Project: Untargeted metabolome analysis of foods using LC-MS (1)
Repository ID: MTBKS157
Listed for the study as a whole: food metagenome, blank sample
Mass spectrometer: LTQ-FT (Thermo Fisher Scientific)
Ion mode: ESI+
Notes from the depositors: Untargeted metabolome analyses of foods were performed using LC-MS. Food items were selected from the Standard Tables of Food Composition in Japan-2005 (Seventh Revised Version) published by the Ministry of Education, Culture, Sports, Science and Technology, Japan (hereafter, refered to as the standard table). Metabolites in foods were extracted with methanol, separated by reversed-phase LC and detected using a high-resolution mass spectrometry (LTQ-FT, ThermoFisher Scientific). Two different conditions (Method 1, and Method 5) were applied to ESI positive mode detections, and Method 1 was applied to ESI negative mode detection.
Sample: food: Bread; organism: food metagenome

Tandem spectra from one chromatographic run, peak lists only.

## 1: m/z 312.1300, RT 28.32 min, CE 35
m/z, Relative
180.024, 999
294.109, 34

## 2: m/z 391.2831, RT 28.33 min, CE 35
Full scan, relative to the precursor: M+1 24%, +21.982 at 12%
m/z, Relative
148.974, 934
150.134, 208
166.821, 360
187.179, 101
224.167, 52
279.894, 999
291.185, 135
310.691, 86
315.369, 363
332.228, 79
334.003, 95
346.109, 150
346.772, 273
356.361, 135
361.690, 554
365.002, 322
374.249, 714
375.127, 265
377.227, 587
380.701, 379
382.979, 247
383.968, 599

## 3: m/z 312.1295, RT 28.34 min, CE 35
m/z, Relative
180.096, 999

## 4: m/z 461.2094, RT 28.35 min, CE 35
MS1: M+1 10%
m/z, Relative
235.299, 88
242.098, 999
278.155, 49
391.830, 60
392.662, 72
394.874, 54
397.131, 113
407.457, 62
415.129, 53
422.671, 94
425.272, 62
431.211, 141
433.798, 57
438.457, 71
441.176, 99
442.282, 118
443.179, 137
446.419, 165
449.420, 210
450.971, 56
451.652, 132
452.357, 60

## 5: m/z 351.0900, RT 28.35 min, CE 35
m/z, Relative
126.941, 231
171.158, 66
213.131, 63
216.992, 74
224.197, 158
225.094, 719
239.041, 121
248.829, 168
254.821, 66
261.047, 136
291.358, 259
305.076, 361
314.244, 221
315.090, 271
323.206, 165
332.086, 207
333.019, 999
334.860, 234
338.385, 211
339.014, 244
344.405, 299
345.810, 292

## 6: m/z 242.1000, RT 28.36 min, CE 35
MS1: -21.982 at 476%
m/z, Relative
111.867, 196
152.946, 194
168.188, 33
194.108, 36
200.809, 152
224.050, 999
232.835, 30

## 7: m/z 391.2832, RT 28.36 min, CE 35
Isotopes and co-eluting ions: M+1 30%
m/z, Relative
149.020, 595
149.912, 171
167.864, 276
264.304, 53
279.126, 297
280.000, 535
283.040, 72
332.963, 46
338.745, 120
340.419, 98
344.303, 62
353.235, 53
356.166, 133
360.189, 107
362.135, 268
367.818, 52
369.990, 48
374.147, 999
375.102, 71
378.101, 417
383.019, 693
386.367, 84

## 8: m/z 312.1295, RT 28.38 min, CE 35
m/z, Relative
180.103, 999

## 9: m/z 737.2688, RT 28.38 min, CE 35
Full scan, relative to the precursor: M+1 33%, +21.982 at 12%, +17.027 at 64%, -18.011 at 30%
m/z, Relative
424.148, 188
513.181, 213
614.600, 999
652.402, 834
693.480, 224
716.598, 140
719.014, 538
720.697, 643

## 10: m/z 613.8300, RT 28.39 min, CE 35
m/z, Relative
264.015, 135
345.166, 125
402.365, 270
434.448, 281
452.222, 315
502.903, 211
515.389, 142
539.165, 234
556.655, 112
568.108, 167
574.623, 563
577.111, 167
577.995, 269
579.168, 210
591.101, 221
592.550, 787
594.942, 317
596.297, 999
598.924, 422
601.210, 682
602.417, 418
605.014, 864

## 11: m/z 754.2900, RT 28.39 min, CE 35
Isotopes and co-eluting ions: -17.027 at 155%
m/z, Relative
411.070, 152
417.961, 63
535.341, 261
545.647, 209
551.182, 76
562.563, 354
563.786, 160
592.544, 183
621.131, 95
672.057, 419
681.352, 655
683.259, 358
685.468, 868
692.464, 292
713.387, 999
727.011, 171
731.457, 399
735.902, 423
736.668, 326
742.875, 519
744.028, 76

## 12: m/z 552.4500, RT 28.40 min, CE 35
m/z, Relative
201.096, 144
227.018, 111
264.204, 290
340.971, 422
350.414, 232
390.772, 841
450.175, 999
472.074, 177
519.727, 122

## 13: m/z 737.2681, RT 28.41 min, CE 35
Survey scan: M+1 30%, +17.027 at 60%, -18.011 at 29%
m/z, Relative
331.351, 70
419.458, 387
444.270, 296
457.275, 185
461.277, 170
478.265, 205
503.463, 210
547.837, 303
575.146, 354
617.983, 999
621.890, 70
654.105, 196
666.060, 109
672.895, 403
696.588, 909
699.299, 142
705.392, 287
712.543, 503
713.312, 456
719.444, 272
723.185, 610
726.965, 487

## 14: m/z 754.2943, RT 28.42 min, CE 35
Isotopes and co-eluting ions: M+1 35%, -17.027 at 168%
m/z, Relative
303.228, 238
427.805, 271
506.536, 108
568.352, 227
569.728, 630
592.337, 123
634.274, 85
703.986, 128
710.391, 123
719.051, 262
719.694, 495
726.739, 565
733.413, 502
735.408, 169
741.032, 585
743.956, 116
744.644, 579
751.236, 999

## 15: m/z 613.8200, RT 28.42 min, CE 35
m/z, Relative
368.268, 142
422.116, 142
427.436, 236
466.293, 331
497.959, 160
512.917, 350
539.516, 260
540.269, 175
545.272, 549
553.069, 448
554.019, 480
569.877, 278
577.601, 478
581.675, 666
582.513, 541
595.496, 652
596.776, 177
600.235, 328
601.190, 484
602.283, 999
603.052, 535
604.843, 364

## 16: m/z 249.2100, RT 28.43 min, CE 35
m/z, Relative
116.843, 114
172.941, 999
175.086, 139
193.138, 49
202.990, 61
220.881, 38
221.767, 53
231.014, 192

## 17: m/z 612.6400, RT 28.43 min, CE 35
m/z, Relative
343.238, 134
473.676, 144
489.052, 130
525.965, 117
551.219, 131
558.301, 120
563.054, 359
565.590, 122
569.851, 146
578.669, 252
579.728, 380
584.145, 214
591.205, 642
592.588, 311
594.244, 610
598.355, 827
599.136, 999
600.134, 266
601.019, 467
601.807, 390
602.969, 328
604.031, 205

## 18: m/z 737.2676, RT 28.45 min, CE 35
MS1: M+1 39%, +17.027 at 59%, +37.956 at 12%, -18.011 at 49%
m/z, Relative
251.230, 88
258.925, 81
484.559, 104
490.306, 67
582.109, 61
590.935, 146
664.004, 68
664.625, 219
667.977, 110
677.631, 60
679.446, 34
693.531, 218
699.075, 182
704.802, 152
713.743, 75
715.475, 999
719.641, 435
723.342, 415
724.239, 593
725.487, 503
726.580, 496

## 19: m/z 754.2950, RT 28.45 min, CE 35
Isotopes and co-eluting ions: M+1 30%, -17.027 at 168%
m/z, Relative
266.199, 105
389.180, 120
609.797, 40
614.602, 68
663.657, 286
683.962, 999
688.812, 256
692.360, 50
704.607, 442
724.770, 72
731.962, 80
735.263, 90
737.583, 93
743.692, 682
744.832, 83

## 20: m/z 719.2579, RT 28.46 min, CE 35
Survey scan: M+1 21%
m/z, Relative
401.451, 226
408.220, 310
477.152, 165
489.407, 128
510.492, 203
530.679, 542
561.516, 117
569.566, 411
581.306, 69
586.436, 147
614.570, 136
636.957, 130
642.696, 146
657.602, 410
659.206, 103
670.782, 133
681.221, 253
682.961, 999
702.251, 337
704.310, 900
707.488, 598
710.037, 550

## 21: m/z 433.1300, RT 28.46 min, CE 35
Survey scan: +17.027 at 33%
m/z, Relative
126.906, 85
252.806, 93
270.918, 230
288.740, 152
323.041, 51
343.220, 999
344.313, 227
350.116, 47
368.078, 177
369.767, 31
393.904, 76
410.727, 63
414.013, 204
415.075, 267
415.785, 45
416.707, 61
418.394, 70
419.391, 217
420.346, 277
423.829, 357
425.950, 206

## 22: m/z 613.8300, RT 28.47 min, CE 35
m/z, Relative
451.325, 99
471.228, 129
479.557, 288
482.688, 115
486.484, 134
488.355, 288
490.529, 127
506.612, 326
515.132, 105
531.958, 313
552.685, 180
563.061, 147
577.530, 403
579.154, 206
586.027, 331
587.329, 999
588.923, 68
590.779, 80
596.232, 810
596.853, 696
602.188, 576
602.818, 215

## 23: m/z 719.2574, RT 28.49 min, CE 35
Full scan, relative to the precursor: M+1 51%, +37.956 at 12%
m/z, Relative
331.086, 117
511.400, 119
546.781, 106
597.191, 112
641.865, 195
644.430, 100
664.178, 184
664.893, 278
668.099, 160
675.475, 515
678.665, 116
683.032, 262
693.509, 530
695.190, 99
697.003, 129
700.319, 563
701.113, 191
701.958, 103
704.335, 85
706.262, 132
707.597, 999
710.467, 173

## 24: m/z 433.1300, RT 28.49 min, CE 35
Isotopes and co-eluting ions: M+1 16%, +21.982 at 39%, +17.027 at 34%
m/z, Relative
271.102, 508
288.863, 82
307.332, 52
311.714, 75
343.169, 999
344.300, 178
358.181, 94
376.407, 151
379.877, 121
392.234, 85
404.705, 56
410.898, 97
412.144, 81
413.426, 52
414.511, 72
415.236, 91
417.666, 148
421.291, 477
423.345, 161
424.254, 293
425.223, 224
425.996, 436

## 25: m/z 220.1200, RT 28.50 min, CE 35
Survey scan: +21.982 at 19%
m/z, Relative
89.960, 210
174.078, 71
184.050, 306
202.027, 999

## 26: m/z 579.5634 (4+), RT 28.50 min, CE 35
m/z, Relative
498.551, 106
513.775, 190
518.445, 298
526.238, 111
546.771, 290
561.431, 143
618.967, 121
646.569, 109
656.616, 264
684.850, 279
685.461, 246
690.958, 540
712.810, 145
716.616, 375
722.816, 999
728.673, 753
1888.021, 174
1953.324, 270
1968.994, 276
1973.294, 109
1979.182, 157
1998.253, 253

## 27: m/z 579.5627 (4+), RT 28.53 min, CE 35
m/z, Relative
514.138, 153
518.171, 112
542.305, 209
546.990, 228
561.701, 113
566.546, 308
656.448, 132
675.060, 117
685.067, 360
690.989, 497
710.858, 128
712.670, 114
716.646, 174
717.271, 154
718.761, 187
722.855, 829
728.601, 999
729.338, 309
1867.660, 137
1984.960, 291
1991.382, 120
1995.133, 326

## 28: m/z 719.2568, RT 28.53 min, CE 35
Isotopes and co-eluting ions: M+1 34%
m/z, Relative
325.340, 34
395.077, 56
538.946, 66
564.448, 85
589.801, 106
593.583, 52
656.051, 141
657.134, 67
664.591, 527
668.599, 88
682.533, 81
685.024, 103
687.406, 77
689.560, 289
690.939, 150
695.248, 174
695.983, 123
701.236, 450
706.742, 999
707.627, 99
710.403, 64

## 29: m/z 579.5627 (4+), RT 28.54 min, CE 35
m/z, Relative
518.660, 124
542.318, 125
566.434, 390
679.399, 102
684.926, 465
691.096, 374
700.600, 153
716.632, 359
718.644, 157
722.715, 999
728.731, 644
1844.734, 195
1948.334, 209
1955.075, 320
1972.376, 376
1973.249, 129
1981.995, 210
1984.698, 375
1987.850, 990
1993.025, 456
1995.816, 104
1999.074, 411

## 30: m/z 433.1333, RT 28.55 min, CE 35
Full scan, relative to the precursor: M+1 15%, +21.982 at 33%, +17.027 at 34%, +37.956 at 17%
m/z, Relative
126.865, 205
271.012, 978
288.735, 248
316.158, 201
323.897, 246
336.696, 183
343.353, 491
344.313, 135
357.656, 128
370.297, 187
378.706, 269
380.311, 134
389.263, 165
409.468, 136
414.219, 615
415.044, 999
415.926, 315
418.054, 170
419.131, 356
422.278, 210
423.745, 796
426.734, 203

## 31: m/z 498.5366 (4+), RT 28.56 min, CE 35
m/z, Relative
437.379, 55
465.693, 81
550.082, 72
583.040, 563
620.766, 999
1947.049, 118
1950.610, 44
1975.065, 59
1987.364, 133
1990.676, 32
1991.514, 60

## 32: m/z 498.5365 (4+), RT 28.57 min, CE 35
m/z, Relative
437.361, 52
465.765, 91
549.946, 38
582.987, 396
620.668, 999
1983.354, 32

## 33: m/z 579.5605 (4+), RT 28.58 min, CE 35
m/z, Relative
518.525, 316
526.082, 201
546.816, 202
618.925, 231
656.559, 185
684.972, 324
690.919, 703
691.620, 249
717.023, 336
722.657, 999
723.414, 338
728.464, 962
729.142, 543
1847.550, 471
1876.367, 210
1942.238, 956
1946.938, 489
1949.757, 696
1972.849, 227
1982.483, 234
1987.092, 313
1989.306, 604

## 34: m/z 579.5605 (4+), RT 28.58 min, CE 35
m/z, Relative
513.745, 112
518.496, 230
538.008, 117
539.828, 113
567.914, 132
570.930, 97
656.491, 105
678.941, 197
684.800, 234
685.438, 272
690.968, 915
716.793, 239
718.719, 361
722.868, 999
728.736, 973
1853.044, 136
1906.105, 560
1948.010, 147
1962.872, 212
1964.768, 119
1965.921, 288
1990.025, 263

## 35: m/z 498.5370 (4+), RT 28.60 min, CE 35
m/z, Relative
437.419, 53
465.697, 83
549.826, 46
583.067, 468
620.744, 999
1969.940, 134
1980.438, 41

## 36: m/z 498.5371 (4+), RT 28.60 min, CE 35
m/z, Relative
437.398, 51
465.765, 65
549.945, 70
582.959, 587
620.669, 999

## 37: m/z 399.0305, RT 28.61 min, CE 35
m/z, Relative
348.375, 203
352.463, 53
369.485, 138
373.458, 307
380.351, 999
381.253, 73
385.292, 50
386.774, 87
389.251, 51

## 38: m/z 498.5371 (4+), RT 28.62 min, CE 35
m/z, Relative
437.558, 90
465.876, 84
550.126, 52
582.960, 344
583.579, 128
620.833, 999

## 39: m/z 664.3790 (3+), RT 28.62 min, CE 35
m/z, Relative
549.946, 57
583.072, 336
614.942, 99
620.686, 999
646.931, 178
647.658, 47
652.787, 62
653.573, 93
824.039, 51
873.760, 293
874.793, 39
930.399, 155
931.314, 37
1905.072, 72
1933.526, 39
1946.621, 30
1947.384, 45
1954.637, 90
1978.203, 43
1983.357, 31
1990.075, 41

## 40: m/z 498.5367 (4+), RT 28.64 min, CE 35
m/z, Relative
437.484, 65
465.642, 73
549.956, 51
583.029, 467
620.744, 999
1958.292, 31

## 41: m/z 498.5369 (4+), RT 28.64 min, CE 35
m/z, Relative
437.390, 66
465.649, 71
549.928, 72
582.930, 463
620.695, 999

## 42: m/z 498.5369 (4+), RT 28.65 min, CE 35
m/z, Relative
437.423, 52
465.749, 109
549.928, 66
583.069, 481
620.805, 999

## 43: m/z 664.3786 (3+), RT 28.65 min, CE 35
m/z, Relative
582.753, 166
583.372, 147
614.929, 71
620.774, 999
647.118, 177
652.652, 78
653.442, 150
824.786, 33
864.886, 34
873.751, 188
874.831, 62
930.400, 135
931.225, 45
1914.926, 35
1944.348, 51
1950.295, 83
1957.981, 67
1971.875, 32
1973.896, 35
1974.893, 38
1982.778, 58

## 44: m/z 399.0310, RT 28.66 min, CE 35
m/z, Relative
348.381, 51
350.257, 37
352.757, 40
372.802, 128
373.465, 287
380.460, 999
381.571, 87

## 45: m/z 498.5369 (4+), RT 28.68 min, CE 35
m/z, Relative
437.423, 40
465.784, 118
549.972, 225
583.121, 680
620.583, 999
621.235, 496
621.938, 31
1878.696, 309
1927.066, 34
1937.516, 36
1962.070, 546
1963.681, 37
1965.401, 72
1969.088, 31
1970.660, 59
1973.973, 93
1976.236, 351
1982.239, 71
1987.499, 70
1988.799, 40
1991.292, 54

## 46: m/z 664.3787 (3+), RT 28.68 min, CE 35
m/z, Relative
550.185, 47
583.019, 254
611.220, 39
614.785, 86
620.769, 999
647.286, 271
649.759, 34
653.236, 146
699.557, 37
737.406, 56
873.942, 239
874.716, 94
930.513, 153
931.219, 58
1842.019, 38
1918.011, 42
1938.641, 34
1942.725, 34
1965.958, 51
1985.921, 107
1991.459, 48
1993.612, 291

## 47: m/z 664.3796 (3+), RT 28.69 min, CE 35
m/z, Relative
583.116, 223
610.905, 51
611.601, 43
614.846, 85
620.675, 999
647.222, 150
652.695, 82
653.339, 73
699.539, 36
824.373, 53
860.979, 55
873.900, 407
875.006, 53
930.388, 174
1874.956, 83
1894.835, 171
1900.161, 372
1913.256, 80
1915.118, 80
1917.517, 76
1970.895, 49
1992.772, 234

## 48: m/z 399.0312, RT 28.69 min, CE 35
m/z, Relative
246.283, 41
348.577, 83
373.404, 248
380.358, 999
389.568, 41

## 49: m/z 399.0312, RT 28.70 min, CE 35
m/z, Relative
132.876, 38
229.247, 41
345.033, 44
348.405, 57
350.524, 34
353.338, 34
372.696, 51
373.528, 261
380.516, 999

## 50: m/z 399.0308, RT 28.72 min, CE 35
m/z, Relative
133.033, 74
229.170, 77
345.338, 84
373.252, 405
376.325, 78
380.474, 999
381.390, 112
382.304, 122

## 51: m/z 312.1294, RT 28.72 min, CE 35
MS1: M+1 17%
m/z, Relative
180.104, 999
215.121, 51

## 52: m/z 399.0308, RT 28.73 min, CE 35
m/z, Relative
132.914, 88
345.178, 70
348.626, 165
373.180, 577
377.241, 61
380.353, 999
381.010, 50
382.015, 78

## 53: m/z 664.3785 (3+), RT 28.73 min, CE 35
m/z, Relative
573.622, 71
583.071, 250
610.791, 79
614.639, 52
620.701, 803
647.223, 152
649.623, 81
651.243, 55
653.037, 155
653.648, 50
824.191, 66
873.518, 131
874.241, 195
930.134, 49
930.918, 42
1917.577, 90
1936.654, 999
1944.841, 54
1953.725, 117
1960.514, 80
1966.052, 63
1982.756, 313

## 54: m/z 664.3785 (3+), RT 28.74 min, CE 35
m/z, Relative
549.986, 65
583.181, 326
611.185, 117
614.752, 158
620.722, 999
621.505, 89
647.031, 203
648.007, 66
652.810, 82
653.570, 122
824.299, 98
873.733, 259
874.660, 135
930.441, 161
1837.295, 70
1909.139, 210
1931.677, 58
1935.974, 112
1941.583, 88
1942.604, 199
1967.416, 195
1990.114, 95

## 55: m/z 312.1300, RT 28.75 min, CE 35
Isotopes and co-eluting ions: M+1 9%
m/z, Relative
180.025, 999
215.226, 68

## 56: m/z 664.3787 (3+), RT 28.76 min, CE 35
m/z, Relative
583.053, 352
583.784, 79
610.782, 90
620.727, 999
621.586, 140
646.857, 96
647.666, 131
650.963, 54
652.902, 146
873.616, 163
874.275, 151
930.452, 96
931.454, 58
1915.564, 55
1927.647, 60
1946.218, 62
1967.151, 60
1968.831, 61
1975.668, 192
1977.502, 291
1987.950, 90
1989.987, 65

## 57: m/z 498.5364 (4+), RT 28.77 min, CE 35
m/z, Relative
437.502, 74
465.844, 153
550.089, 54
583.166, 542
620.857, 999
1970.783, 93
1982.641, 39
1987.202, 31

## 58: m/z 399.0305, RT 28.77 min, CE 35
m/z, Relative
132.990, 86
348.380, 60
373.228, 352
373.936, 89
380.530, 999
381.491, 67

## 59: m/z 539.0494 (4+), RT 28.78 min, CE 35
m/z, Relative
478.099, 43
501.725, 51
506.344, 79
525.310, 40
603.906, 39
620.451, 61
630.988, 74
637.070, 449
668.576, 107
669.244, 82
674.750, 999
1921.295, 40
1939.203, 208
1942.591, 44
1952.295, 41
1960.202, 45
1973.822, 64
1989.326, 150
1991.903, 44
1994.790, 51
1997.511, 239
1999.831, 456

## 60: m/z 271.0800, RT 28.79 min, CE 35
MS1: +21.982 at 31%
m/z, Relative
126.999, 512
145.021, 94
193.073, 57
234.995, 62
241.013, 814
253.053, 999

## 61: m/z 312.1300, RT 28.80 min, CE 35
m/z, Relative
180.019, 999
215.033, 71
293.873, 58
303.107, 41

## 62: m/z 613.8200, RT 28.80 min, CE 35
m/z, Relative
383.998, 174
421.269, 217
459.475, 238
515.136, 168
525.587, 459
535.728, 610
552.321, 240
553.034, 153
567.795, 149
570.407, 709
572.796, 200
577.348, 178
586.651, 391
588.845, 229
590.523, 915
594.823, 414
596.157, 178
596.920, 710
601.002, 230
602.325, 999
604.236, 178
606.228, 394

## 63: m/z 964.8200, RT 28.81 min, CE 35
m/z, Relative
724.019, 999
764.019, 166
911.995, 350
